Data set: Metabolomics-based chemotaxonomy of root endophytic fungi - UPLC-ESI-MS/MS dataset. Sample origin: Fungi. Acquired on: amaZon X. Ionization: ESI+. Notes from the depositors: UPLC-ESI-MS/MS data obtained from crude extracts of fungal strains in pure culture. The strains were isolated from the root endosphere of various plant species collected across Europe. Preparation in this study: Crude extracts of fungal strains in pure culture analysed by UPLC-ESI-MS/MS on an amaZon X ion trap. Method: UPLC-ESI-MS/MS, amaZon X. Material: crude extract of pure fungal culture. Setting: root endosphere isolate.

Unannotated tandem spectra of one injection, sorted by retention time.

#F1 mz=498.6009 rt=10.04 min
strong (>30%): 480.367 481.331
medium (5-30%): 236.134 482.344

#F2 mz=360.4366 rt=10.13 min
strong (>30%): 342.184 175.164
medium (5-30%): 332.227 343.162 177.173 186.093
weak (<5%): 156.030 170.096 333.211 205.219 176.113 130.054 314.149

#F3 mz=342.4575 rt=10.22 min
strong (>30%): 288.126 300.118 213.149
medium (5-30%): 274.098 157.168 286.117 312.129 272.136 246.146 234.133 324.139 173.171 289.050 170.055 283.207 201.197 156.046 227.208

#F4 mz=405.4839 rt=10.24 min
strong (>30%): 345.215 374.141
medium (5-30%): 285.253 346.188 284.282 157.128 283.207 375.146
weak (<5%): 159.146

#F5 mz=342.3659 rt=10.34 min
strong (>30%): 288.114 300.140 213.155
medium (5-30%): 286.060 173.135 246.148 274.091 283.105 301.198 234.005 187.094 157.191 255.166 201.154 227.099 224.092 324.195 156.071

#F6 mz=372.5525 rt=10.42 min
strong (>30%): 283.283
medium (5-30%): 300.248 116.145 284.288 354.364 355.056 282.302
weak (<5%): 310.294 301.237 353.302

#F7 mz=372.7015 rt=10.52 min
strong (>30%): 283.264 355.129 353.224 300.270 189.073 282.316 354.233 191.084
medium (5-30%): 284.285 116.140 356.179 271.144 109.133 301.228 161.105 337.190 165.193 335.296

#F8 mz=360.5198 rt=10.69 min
strong (>30%): 342.164 332.223
medium (5-30%): 175.185 343.173 177.151 186.075 333.188 156.037
weak (<5%): 205.217 301.216 170.089 163.199 203.217

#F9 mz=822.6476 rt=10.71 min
strong (>30%): 661.249 384.170 645.286 400.147
medium (5-30%): 662.237 561.205 803.338 545.195 385.178 401.153 646.325 402.173 266.100 802.334 562.224 282.100 663.319
weak (<5%): 659.306

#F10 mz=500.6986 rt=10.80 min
strong (>30%): 482.370 483.376
medium (5-30%): 485.281 236.167
weak (<5%): 484.336 359.112

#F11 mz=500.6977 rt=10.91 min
strong (>30%): 482.361 485.285
medium (5-30%): 483.361 481.356 359.179 236.152
weak (<5%): 484.314 355.209

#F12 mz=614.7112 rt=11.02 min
strong (>30%): 597.346
medium (5-30%): 598.328 415.220 597.996 271.193 315.256 501.341 509.294 177.051
weak (<5%): 416.198 221.121 596.491 309.163 314.303 553.322

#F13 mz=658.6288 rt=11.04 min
strong (>30%): 641.364
medium (5-30%): 642.378 459.242 315.176 221.135 597.258
weak (<5%): 553.373 265.135 271.095 353.119

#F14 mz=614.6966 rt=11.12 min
strong (>30%): 597.354
medium (5-30%): 598.347 415.208 315.197 416.238
weak (<5%): 509.417 596.698 177.120

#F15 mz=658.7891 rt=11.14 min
strong (>30%): 641.365
medium (5-30%): 459.234 642.334 315.166 597.414 221.088
weak (<5%): 265.158 460.218 309.142 553.435

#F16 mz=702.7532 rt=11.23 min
strong (>30%): 685.398
medium (5-30%): 503.275 686.380 315.140 271.208 265.167
weak (<5%): 353.147 597.421 377.309 504.273 397.221 378.239 684.565

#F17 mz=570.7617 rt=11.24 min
strong (>30%): 553.353
medium (5-30%): 371.180 554.351
weak (<5%): 372.254 177.043 465.361

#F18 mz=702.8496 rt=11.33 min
strong (>30%): 685.392
medium (5-30%): 686.387 503.217 221.127 315.119 686.115 271.179 316.103
weak (<5%): 265.118 642.398 353.090 415.233 597.303

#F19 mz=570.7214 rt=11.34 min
strong (>30%): 553.370 554.352
medium (5-30%): 371.206 271.128
weak (<5%): 372.217 315.223

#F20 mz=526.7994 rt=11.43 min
strong (>30%): 509.341
medium (5-30%): 510.298 327.182
weak (<5%): 328.198 511.309 221.078

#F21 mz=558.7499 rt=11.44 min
strong (>30%): 549.818 550.285
medium (5-30%): 458.774 459.234 450.234 221.087 541.329 320.746
weak (<5%): 177.140 451.133 459.772 505.773 271.238 550.795 437.303 506.337 265.109 529.699

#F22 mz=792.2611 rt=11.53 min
strong (>30%): 631.253 531.200 559.173 384.160 772.296 645.259 370.146 773.302 632.250
medium (5-30%): 532.212 560.171 545.217 371.191 298.138 459.178 646.241 266.129 774.445

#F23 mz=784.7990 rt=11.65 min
strong (>30%): 262.099 244.122
medium (5-30%): 523.259 362.156 263.102 234.083 245.149 623.228 541.161 756.363 542.124
weak (<5%): 540.814 540.264 656.234 495.149 235.116 364.126 441.179

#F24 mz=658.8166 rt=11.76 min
strong (>30%): 641.372
medium (5-30%): 459.220 642.392 315.196 460.271 271.200 353.157 265.028
weak (<5%): 553.333 309.093 221.046 421.358

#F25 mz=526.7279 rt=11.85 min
strong (>30%): 509.336
medium (5-30%): 510.299 327.181
weak (<5%): 511.266 315.112 328.149

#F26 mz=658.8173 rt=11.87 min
strong (>30%): 641.382
medium (5-30%): 459.217 642.334 640.922 597.435 315.193 460.269
weak (<5%): 309.129 271.249 553.382 314.903 221.118

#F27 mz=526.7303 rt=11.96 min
strong (>30%): 509.342 510.312
medium (5-30%): 327.152
weak (<5%): 177.069 271.203 508.607 315.111

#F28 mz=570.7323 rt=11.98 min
strong (>30%): 553.332
medium (5-30%): 554.296 371.187
weak (<5%): 372.181 271.167

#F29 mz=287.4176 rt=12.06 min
strong (>30%): 269.194 175.111 203.156
medium (5-30%): 189.155 161.080 270.207 123.142 213.157 135.121 163.106 176.143 149.153 199.164 159.160 245.182 229.121 147.105 121.095

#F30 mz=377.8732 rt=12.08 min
strong (>30%): 195.099 171.103 159.161 157.145 253.155 197.157 251.154 293.207
medium (5-30%): 133.129 160.157 183.142 211.171 142.119 294.170 185.121 252.097 199.184 129.136

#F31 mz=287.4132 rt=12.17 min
strong (>30%): 269.206 175.105
medium (5-30%): 203.149 270.221 161.091 123.154 189.128 213.168 163.153 135.094 199.134 149.094 259.206 173.168 231.149 147.093 243.132 176.137

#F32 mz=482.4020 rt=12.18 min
strong (>30%): 355.210 465.324
medium (5-30%): 356.245 466.303 325.230 283.161
weak (<5%): 326.230

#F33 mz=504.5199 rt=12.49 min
strong (>30%): 315.204 333.185
medium (5-30%): 316.174 360.269 459.168 334.145
weak (<5%): 361.267

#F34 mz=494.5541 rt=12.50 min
strong (>30%): 479.319 382.174
medium (5-30%): 283.178 383.184 478.814
weak (<5%): 285.176

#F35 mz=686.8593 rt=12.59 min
strong (>30%): 669.440
medium (5-30%): 670.384 459.278 668.613 353.191 460.220
weak (<5%): 221.117 309.166 449.308 625.441 371.221

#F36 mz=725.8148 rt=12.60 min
strong (>30%): 435.303 453.270 436.263
medium (5-30%): 707.481 423.332 405.316 454.267 707.089 417.306 695.282 706.538 251.242 418.309
weak (<5%): 708.526 395.246 277.268 393.270 365.206

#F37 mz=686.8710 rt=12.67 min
strong (>30%): 669.393
medium (5-30%): 670.365 459.258 581.386 221.064
weak (<5%): 460.286 343.174 625.081 265.111 668.686

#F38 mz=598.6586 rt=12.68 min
strong (>30%): 581.373
medium (5-30%): 371.191 582.318 372.201
weak (<5%): 177.090 343.212 493.298 221.126 299.120 537.421

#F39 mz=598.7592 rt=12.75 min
strong (>30%): 581.366
medium (5-30%): 371.212 582.315
weak (<5%): 343.211 299.075 372.248

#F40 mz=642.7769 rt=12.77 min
strong (>30%): 625.373
medium (5-30%): 415.209 626.378 537.355 343.248 416.260
weak (<5%): 309.159 221.041 265.142 299.137

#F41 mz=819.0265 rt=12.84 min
strong (>30%): 801.493 802.467
medium (5-30%): 591.267 343.219 299.261 592.197 309.162
weak (<5%): 713.440 397.160 503.231 441.211

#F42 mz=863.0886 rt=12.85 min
strong (>30%): 845.539 846.466
medium (5-30%): 801.334 441.144 635.278 309.150 353.225 299.231 265.070 802.766 342.932 344.183
weak (<5%): 299.712 529.095 844.944 669.997 415.127 636.062

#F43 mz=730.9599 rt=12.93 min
strong (>30%): 713.438
medium (5-30%): 714.422 503.226 343.201 299.224 309.101
weak (<5%): 415.174 504.307 669.416

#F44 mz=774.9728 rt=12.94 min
strong (>30%): 757.405 758.358
medium (5-30%): 547.243 343.237 265.090 713.483 459.191
weak (<5%): 254.949 670.448 581.431 493.122 714.503 220.998 397.106 353.201 669.292 537.423 309.103

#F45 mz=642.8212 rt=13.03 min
strong (>30%): 625.360
medium (5-30%): 415.201 626.363 343.176
weak (<5%): 221.043 309.116 353.165

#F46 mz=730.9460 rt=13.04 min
strong (>30%): 713.479
medium (5-30%): 714.536 503.236 669.472 343.259 265.092 415.173 712.539 299.194
weak (<5%): 309.092 625.270 504.178 715.422 581.344 267.162 311.216 449.090 221.034

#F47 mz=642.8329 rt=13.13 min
strong (>30%): 625.346
medium (5-30%): 415.227 626.325 343.234 309.142 221.083
weak (<5%): 627.430 537.386 299.164 371.200 624.463 581.329

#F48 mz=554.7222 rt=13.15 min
strong (>30%): 537.352
medium (5-30%): 538.361 327.161
weak (<5%): 342.979 343.316

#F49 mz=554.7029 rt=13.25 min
strong (>30%): 537.350
medium (5-30%): 538.322 327.157
weak (<5%): 343.238

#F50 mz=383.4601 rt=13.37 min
strong (>30%): 341.121 364.335
medium (5-30%): 337.131 361.956 339.151 266.305 365.342 364.942 336.116 241.272 323.990 319.023 151.053 251.022 159.071 237.060 238.178 111.147

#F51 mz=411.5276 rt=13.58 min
strong (>30%): 285.168 269.126 393.310 353.247 173.083 191.107 199.104 287.171 213.118
medium (5-30%): 341.184 147.138 161.116 267.203 159.095 251.190 189.036 241.197 145.168

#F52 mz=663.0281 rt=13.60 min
strong (>30%): 380.327
medium (5-30%): 381.286 661.419 551.263 607.340 552.257 495.215 382.329
weak (<5%): 383.353

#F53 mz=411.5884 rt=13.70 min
strong (>30%): 393.260 269.156 394.256 285.176 354.233
medium (5-30%): 283.169 251.135 191.120 287.170 190.056 392.281 231.115 205.161 323.152 395.172 173.069 353.236 187.123

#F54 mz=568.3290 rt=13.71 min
strong (>30%): 551.378
medium (5-30%): 552.412 327.127
weak (<5%): 553.362 357.223 371.220

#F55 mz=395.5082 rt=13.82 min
strong (>30%): 377.299 311.212 269.182 293.177
medium (5-30%): 251.158 378.322 325.233 307.252 312.219 253.227 335.249 271.212 270.179 185.121 294.201 283.188 297.274 241.145

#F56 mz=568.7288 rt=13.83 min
strong (>30%): 551.361 553.361
medium (5-30%): 552.404 371.178 535.414 283.189 327.103 357.219 511.355 549.374 550.421 523.369 534.343 372.165 221.127 522.459
weak (<5%): 337.293 329.167

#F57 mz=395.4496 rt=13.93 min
strong (>30%): 377.274 311.193
medium (5-30%): 251.125 293.182 269.162 378.294 325.227 376.302 307.197 312.242 253.190 335.240 241.165
weak (<5%): 271.162 337.285 213.201 201.224

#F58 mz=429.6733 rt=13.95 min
strong (>30%): 311.319 411.267 309.263
medium (5-30%): 393.342 310.255 412.272 410.305 287.196 413.304 394.309 312.130 365.191
weak (<5%): 410.062 305.143 327.316 269.193 303.190 410.821

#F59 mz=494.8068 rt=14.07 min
strong (>30%): 477.349 270.324 478.387
medium (5-30%): 479.296 283.129 239.078 298.363 271.247
weak (<5%): 449.412 435.306 476.515 382.133

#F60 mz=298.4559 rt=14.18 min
strong (>30%): 279.190 168.984 224.210 195.102 280.256 270.319 250.118 238.053 175.178 186.808 261.241
medium (5-30%): 134.140 219.053 280.990 241.241 158.089 253.243 167.959
